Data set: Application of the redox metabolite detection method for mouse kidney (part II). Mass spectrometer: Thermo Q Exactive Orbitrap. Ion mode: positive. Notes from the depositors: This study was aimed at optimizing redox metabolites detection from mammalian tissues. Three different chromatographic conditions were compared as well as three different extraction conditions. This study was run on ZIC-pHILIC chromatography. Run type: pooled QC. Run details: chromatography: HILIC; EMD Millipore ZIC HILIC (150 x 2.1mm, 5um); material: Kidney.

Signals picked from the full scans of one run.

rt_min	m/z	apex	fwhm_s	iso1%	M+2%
5.03	138.102	8.8e4	16	-	-
5.03	459.046	8.4e4	28	-	-
5.03	174.040	8.0e4	31	-	-
5.03	532.384	7.7e4	72	-	-
5.03	146.165	7.4e4	13	-	-
5.03	156.138	6.6e4	41	-	-
5.05	276.180	7.3e5	24	14	-
5.05	120.066	3.5e5	46	-	-
5.05	311.164	2.6e5	120	-	-
5.05	436.342	2.3e5	93	-	-
5.05	193.101	2.0e5	19	-	-
5.05	253.117	1.9e5	12	-	-
5.05	166.094	1.9e5	6	-	-
5.05	361.205	1.8e5	26	-	-
5.05	319.020	1.0e5	22	-	-
5.05	311.146	1.0e5	7	-	-
5.05	246.133	1.0e5	21	-	-
5.05	292.186	9.1e4	31	-	-
5.05	362.120	7.9e4	7	-	-
5.05	359.072	7.2e4	24	-	-
5.05	118.086	7.1e4	12	-	-
5.08	247.129	2.6e5	34	-	-
5.08	434.334	1.3e5	110	-	-
5.08	205.133	1.2e5	28	-	-
5.08	114.055	1.2e5	37	-	-
5.08	166.097	1.0e5	44	-	-
5.08	261.242	9.1e4	90	-	-
5.08	350.326	8.4e4	43	-	-
5.08	224.077	7.8e4	31	-	-
5.08	115.964	7.6e4	53	-	-
5.08	252.997	6.6e4	37	-	-
5.10	137.030	1.5e5	22	-	-
5.10	273.253	9.6e4	91	-	-
5.10	172.169	9.0e4	145	-	-
5.10	344.138	7.2e4	12	-	-
5.13	127.015	1.3e5	26	-	-
5.13	208.191	8.4e4	82	-	-
5.15	130.086	7.3e5	38	-	-
5.15	240.109	5.7e5	34	-	-
5.15	429.133	5.3e5	25	-	-
5.15	139.098	3.3e5	24	-	-
5.15	116.107	7.1e4	46	-	-
5.15	128.953	6.9e4	29	-	-
5.15	438.379	6.7e4	24	-	-
5.15	851.787	6.2e4	10	-	-
5.17	255.091	6.3e5	26	-	-
5.17	239.994	1.6e5	24	-	-
5.17	284.099	1.5e5	12	-	-
5.17	274.081	8.7e4	18	-	-
5.17	136.827	7.7e4	16	-	-
5.17	145.170	7.7e4	31	-	-
5.20	137.088	5.4e5	13	-	-
5.20	119.035	4.3e5	21	-	-
5.20	183.101	3.4e5	22	-	-
5.20	421.335	2.3e5	211	-	-
5.20	328.011	1.9e5	40	-	-
5.20	303.071	1.7e5	34	-	-
5.20	169.097	1.4e5	24	-	-
5.20	236.022	1.3e5	28	-	-
5.20	403.026	1.2e5	62	-	-
5.20	184.024	8.2e4	21	-	-
5.20	236.150	8.0e4	15	-	-
5.20	154.072	7.5e4	16	-	-
5.20	205.064	6.8e4	21	-	-
5.22	137.039	7.5e5	26	-	-
5.22	137.054	4.3e5	19	-	-
5.22	164.037	2.8e5	32	-	-
5.22	130.122	2.5e5	18	-	-
5.22	210.135	2.0e5	18	-	-
5.22	404.142	1.3e5	24	-	-
5.22	117.091	1.0e5	25	-	-
5.22	430.136	9.8e4	19	-	-
5.22	371.316	9.2e4	25	-	-
5.22	192.168	9.2e4	56	-	-
5.22	213.123	8.1e4	33	-	-
5.22	421.322	6.5e4	41	-	-
5.25	137.004	4.4e5	12	-	-
5.25	313.143	1.9e5	189	-	-
5.25	110.035	1.0e5	13	-	-
5.25	117.102	9.2e4	28	-	-
5.25	189.087	9.2e4	24	-	-
5.25	272.100	8.6e4	24	-	-
5.25	684.203	7.8e4	31	-	-
5.25	139.123	7.6e4	22	-	-
5.25	245.186	6.5e4	21	-	-
5.25	115.095	6.4e4	10	-	-
5.27	137.089	4.3e5	7	-	-
5.27	137.056	3.3e5	6	-	-
5.27	137.034	2.9e5	15	-	-
5.27	137.059	2.6e5	12	-	-
5.27	125.071	2.3e5	40	-	-
5.27	294.227	9.7e4	97	-	-
5.27	200.092	9.4e4	24	-	-
5.27	576.410	9.2e4	44	-	-
5.27	98.984	7.6e4	46	-	-
5.27	278.268	6.2e4	9	-	-
5.27	287.221	6.2e4	27	-	-
5.30	197.078	1.9e5	13	-	-
5.30	255.134	1.2e5	21	-	-
5.30	113.060	8.3e4	94	-	-
5.30	136.105	7.1e4	33	-	-
5.32	160.025	2.3e5	24	-	-
5.32	146.027	1.9e5	28	-	-
5.32	244.111	1.8e5	21	-	-
5.32	576.982	1.7e5	19	-	-
5.32	112.051	1.6e5	21	-	-
5.32	320.207	1.5e5	24	-	-
5.32	196.984	8.8e4	15	-	-
5.32	170.165	6.7e4	9	-	-
5.35	178.086	2.3e5	19	-	-
5.35	129.102	1.6e5	15	-	-
5.35	143.154	1.5e5	49	-	-
5.35	341.156	8.0e4	31	-	-
5.35	175.999	6.9e4	12	-	-
5.35	211.180	6.3e4	27	-	-
5.35	154.086	6.2e4	7	-	-
5.37	311.040	6.0e5	18	14	-
5.37	173.092	5.9e5	22	-	-
5.37	200.128	3.4e5	24	-	-
5.37	181.010	2.8e5	19	-	-
5.37	196.060	1.9e5	38	-	-
5.37	296.063	1.9e5	19	-	-
5.37	228.098	1.8e5	43	-	-
5.37	364.136	1.2e5	28	-	-
5.37	328.175	1.1e5	43	-	-
5.37	463.147	9.5e4	71	-	-
5.37	171.076	7.2e4	7	-	-
5.37	352.124	6.8e4	16	-	-
5.37	358.980	6.7e4	18	-	-
5.37	167.107	6.1e4	15	-	-
5.40	192.138	7.8e4	87	-	-
5.40	408.272	7.6e4	28	-	-
5.42	129.066	1.6e5	25	-	-
5.42	117.139	8.3e4	41	-	-
5.45	340.082	4.4e5	32	-	-
5.45	448.290	1.1e5	93	-	-
5.45	132.096	9.4e4	12	-	-
5.45	159.019	8.4e4	21	-	-
5.45	362.064	7.2e4	15	-	-
5.47	335.006	2.6e5	18	-	-
5.47	144.095	2.2e5	16	-	-
5.47	275.157	1.9e5	13	-	-
5.47	457.080	1.9e5	13	-	-
5.47	269.110	1.3e5	22	-	-
5.47	111.055	1.1e5	22	-	-
5.47	635.022	1.1e5	18	-	-
5.47	337.004	1.0e5	18	-	-
5.47	144.092	9.2e4	15	-	-
5.47	226.097	8.3e4	40	-	-
5.47	384.068	7.5e4	31	-	-
5.49	256.097	2.9e5	21	-	-
5.49	144.107	2.2e5	21	-	-
5.49	209.092	9.0e4	19	-	-
5.49	338.161	7.9e4	12	-	-
5.49	354.285	7.8e4	43	-	-
5.49	133.099	6.9e4	18	-	-
5.49	310.130	6.7e4	12	-	-
5.52	217.154	6.6e4	24	-	-
5.54	145.099	1.8e5	19	-	-
5.54	244.129	1.7e5	21	-	-
5.54	523.107	1.5e5	18	-	-
5.54	287.196	1.4e5	13	-	-
5.54	418.137	1.3e5	12	-	-
5.54	132.106	1.2e5	13	-	-
5.54	293.065	8.3e4	18	-	-
5.54	555.171	7.7e4	12	-	-
5.54	122.069	7.7e4	22	-	-
5.54	488.358	6.8e4	15	-	-
5.54	236.113	6.4e4	13	-	-
5.57	261.121	1.6e5	16	-	-
5.57	138.116	9.3e4	15	-	-
5.57	205.082	7.9e4	18	-	-
5.59	320.045	2.4e5	15	-	-
5.59	241.999	2.4e5	19	-	-
5.59	226.118	2.4e5	22	-	-
5.59	435.107	8.6e4	10	-	-
5.59	84.081	7.1e4	13	-	-
5.62	321.042	8.7e5	15	8	-
5.62	229.118	4.7e5	21	-	-
5.62	419.133	4.4e5	12	-	-
5.62	144.096	2.9e5	18	-	-
5.62	344.118	2.5e5	19	-	-
5.62	337.016	1.5e5	16	-	-
5.62	399.019	1.3e5	16	-	-
5.62	441.212	1.2e5	18	-	-
5.62	370.233	1.1e5	13	-	-
5.62	175.054	6.9e4	25	-	-
5.64	259.103	6.4e5	21	13	-
5.64	442.209	5.3e5	15	23	-
5.64	414.177	4.0e5	13	-	-
5.64	316.086	3.7e5	16	-	-
5.64	121.028	2.6e5	35	-	-
5.64	558.220	2.3e5	12	-	-
5.64	234.077	2.1e5	30	-	-
5.64	528.246	1.7e5	13	-	-
5.64	92.110	1.6e5	27	-	-
5.64	269.124	1.4e5	25	-	-
5.64	315.090	1.2e5	12	-	-
5.64	335.138	1.2e5	9	-	-
5.64	146.109	1.2e5	19	-	-
5.64	97.991	1.0e5	96	-	-
5.64	195.086	9.9e4	18	-	-
5.64	522.110	8.4e4	12	-	-
5.64	413.181	8.2e4	9	-	-
5.64	322.295	8.1e4	34	-	-
5.67	281.085	1.3e5	12	-	-
5.67	127.039	1.1e5	10	-	-
5.67	178.131	1.1e5	12	-	-
5.67	163.060	1.1e5	16	-	-
5.67	443.082	1.1e5	13	-	-
5.67	241.079	9.1e4	12	-	-
5.67	159.076	7.3e4	24	-	-
5.67	217.191	7.0e4	25	-	-
5.69	120.056	1.1e5	98	-	-
5.69	153.091	6.9e4	28	-	-
5.72	85.028	4.0e5	7	-	-
5.72	400.208	1.1e5	7	-	-
5.74	427.109	6.6e5	18	20	-
5.74	162.099	2.1e5	13	-	-
5.74	233.915	1.3e5	22	-	-
5.74	240.053	9.8e4	10	-	-
5.74	127.061	8.9e4	15	-	-
5.77	186.112	7.3e5	16	-	-
5.77	204.131	4.7e5	12	-	-
5.77	162.066	3.7e5	16	-	-
5.77	162.130	3.1e5	21	-	-
5.77	152.071	2.3e5	16	-	-
5.77	351.095	1.7e5	16	-	-
5.79	205.120	5.8e5	7	-	-
5.79	204.200	3.0e5	24	-	-
5.79	151.144	2.6e5	13	-	-
5.79	231.097	1.6e5	15	-	-
5.82	137.040	6.5e5	16	-	-
5.82	418.120	2.1e5	9	-	-
5.84	206.040	5.8e5	24	-	-
5.84	207.130	3.4e5	10	-	-
5.84	205.047	3.0e5	44	-	-
5.84	415.266	2.0e5	7	-	-
5.86	162.085	5.2e5	19	-	-
5.86	373.062	3.6e5	18	-	-
5.86	395.044	2.6e5	19	-	-
5.86	184.064	1.9e5	12	-	-
5.86	162.054	1.5e5	15	-	-
5.89	163.073	7.8e5	16	-	-
5.89	205.121	7.4e5	13	-	-
5.89	233.113	5.6e5	15	-	-
5.89	144.065	5.5e5	24	-	-
5.89	577.124	3.9e5	7	-	-
5.89	100.112	3.8e5	27	-	-
5.89	112.050	2.9e5	10	-	-
5.89	139.052	2.2e5	9	-	-
5.89	292.066	2.0e5	10	-	-
5.89	102.055	1.7e5	18	-	-
5.89	534.132	1.7e5	10	-	-
5.91	202.119	8.8e5	24	-	-
5.91	205.118	4.9e5	13	-	-
5.91	309.042	4.0e5	35	-	-
5.91	232.129	3.5e5	10	-	-
5.91	162.132	3.4e5	13	-	-
5.91	474.121	2.1e5	18	-	-
5.94	219.097	8.4e5	10	-	-
5.94	137.041	6.8e5	16	-	-
5.94	342.177	5.9e5	15	-	-
5.94	176.139	4.7e5	19	-	-
5.94	204.203	4.7e5	12	-	-
5.94	204.139	3.5e5	15	-	-
5.94	102.091	3.1e5	19	-	-
5.94	303.191	2.8e5	9	-	-
5.94	137.089	2.3e5	19	-	-
5.96	228.232	3.9e5	130	-	-
5.96	218.113	2.4e5	13	-	-
5.99	118.100	9.0e5	16	-	-
5.99	270.085	7.3e5	22	-	-
5.99	279.101	3.3e5	21	-	-
5.99	287.160	2.2e5	10	-	-
5.99	106.086	2.2e5	16	-	-
5.99	213.099	2.2e5	22	-	-
6.01	246.108	4.2e5	22	-	-
6.01	313.052	4.0e5	22	-	-
6.04	433.331	4.7e5	22	-	-
6.06	119.093	8.2e5	18	-	-
6.06	400.182	6.6e5	6	-	-
6.06	191.175	4.3e5	24	-	-
6.08	308.047	7.2e5	35	-	-
6.08	257.147	5.5e5	15	-	-
6.08	372.151	4.8e5	26	-	-
6.11	140.068	5.2e5	18	-	-
6.11	418.139	3.1e5	9	-	-
6.11	360.362	2.7e5	86	-	-
6.13	236.162	3.5e5	15	-	-
6.13	123.055	2.5e5	58	-	-
6.16	218.139	5.6e5	22	-	-
6.16	420.319	4.9e5	342	-	-
6.16	102.128	3.0e5	10	-	-
6.16	421.335	3.0e5	18	-	-
6.16	365.228	2.7e5	9	-	-
6.16	136.022	2.6e5	102	-	-
6.16	479.149	2.2e5	13	-	-
6.16	73.089	1.5e5	10	-	-
6.18	173.056	3.1e5	29	-	-
6.18	333.334	2.1e5	10	-	-
6.18	174.112	1.6e5	9	-	-
6.18	206.066	1.5e5	21	-	-
6.21	210.061	3.8e5	38	-	-
6.21	867.190	3.5e5	15	-	-
6.21	806.569	2.6e5	77	-	-
6.21	288.191	1.7e5	9	-	-
6.21	163.075	1.7e5	100	-	-
6.23	104.053	6.2e5	15	-	-
6.23	144.066	2.6e5	36	-	-
6.23	462.146	2.5e5	82	-	-
6.23	227.043	2.2e5	13	-	-
6.23	793.594	1.8e5	30	-	-
6.23	231.098	1.4e5	13	-	-
6.26	734.570	4.0e5	79	41	-
6.26	243.053	2.4e5	12	-	-
6.26	182.104	2.1e5	24	-	-
6.26	155.069	2.0e5	7	-	-
6.26	236.998	1.7e5	22	-	-
6.26	100.076	1.5e5	9	-	-
6.26	297.058	1.2e5	24	-	-
6.26	249.146	9.1e4	9	-	-
6.28	172.060	9.0e5	13	-	-
6.28	234.145	7.5e5	15	-	-
6.28	118.119	7.3e5	9	-	-
6.28	102.055	5.6e5	21	-	-
6.28	389.058	3.2e5	15	-	-
6.28	233.003	2.1e5	15	-	-
6.28	171.076	1.7e5	12	-	-
6.28	415.042	1.4e5	16	-	-
6.28	249.061	1.1e5	7	-	-
6.31	387.176	7.1e5	12	-	-
6.31	359.145	6.0e5	15	24	-
6.31	286.139	3.3e5	18	-	-
6.31	129.066	2.2e5	21	-	-
6.31	420.197	2.2e5	18	-	-
6.31	337.031	1.5e5	15	-	-
6.31	207.159	1.4e5	45	-	-
6.31	159.092	1.3e5	9	-	-
6.31	437.345	9.4e4	10	-	-
6.33	406.208	3.4e5	18	-	-
6.33	161.092	3.4e5	22	-	-
6.33	189.039	2.8e5	16	-	-
6.33	528.035	2.2e5	16	-	-
6.33	436.342	1.9e5	71	-	-
6.33	342.118	1.5e5	9	-	-
6.33	184.181	1.1e5	22	-	-
6.33	233.915	9.0e4	34	-	-
6.33	239.149	7.0e4	58	-	-
6.36	203.103	7.4e5	18	10	-
6.36	146.980	5.6e5	94	-	-
6.36	503.040	2.1e5	15	-	-
6.36	481.004	1.8e5	24	-	-
6.36	328.011	1.2e5	89	-	-
6.36	214.180	1.1e5	91	-	-
6.36	285.200	7.8e4	58	-	-
6.36	261.242	7.4e4	42	-	-
6.36	214.191	6.8e4	42	-	-
6.36	132.081	6.4e4	7	-	-
6.38	251.069	7.5e5	16	-	-
6.38	205.047	2.7e5	64	-	-
6.38	225.087	1.4e5	10	-	-
6.38	813.684	9.9e4	79	-	-
6.38	333.202	7.6e4	12	-	-
6.38	260.106	7.2e4	7	-	-
6.38	492.405	7.2e4	57	-	-
6.38	250.086	6.6e4	10	-	-
6.40	316.175	4.4e5	19	-	-
6.40	792.590	2.8e5	77	-	-
6.40	361.016	2.6e5	15	-	-
6.40	147.076	1.8e5	15	-	-
6.40	619.164	1.4e5	34	41	-
6.40	318.191	1.2e5	18	-	-
6.40	226.097	8.5e4	34	-	-
6.40	360.178	8.3e4	7	-	-
6.40	210.196	8.3e4	12	-	-
6.40	235.913	8.1e4	54	-	-
6.40	115.964	7.7e4	37	-	-
6.40	117.091	6.8e4	10	-	-
6.43	176.128	3.3e5	21	-	-
6.43	544.457	3.0e5	99	-	-
6.43	361.040	2.5e5	16	-	-
6.43	205.082	2.0e5	39	-	-
6.43	162.112	1.6e5	34	-	-
6.43	258.108	1.5e5	22	-	-
6.43	319.136	1.3e5	15	-	-
6.43	251.139	1.3e5	19	-	-
6.43	237.196	1.2e5	94	-	-
6.43	315.166	1.1e5	19	-	-
6.43	222.043	8.8e4	12	-	-
6.43	261.121	8.7e4	54	-	-
6.43	355.114	8.6e4	19	-	-
6.43	200.184	8.4e4	86	-	-
6.43	138.098	7.1e4	15	-	-
6.43	192.138	6.5e4	58	-	-
6.43	169.133	6.4e4	19	-	-
6.43	158.045	6.2e4	12	-	-
6.43	105.954	6.1e4	9	-	-
6.45	158.154	3.0e5	107	-	-
6.45	203.139	2.0e5	18	-	-
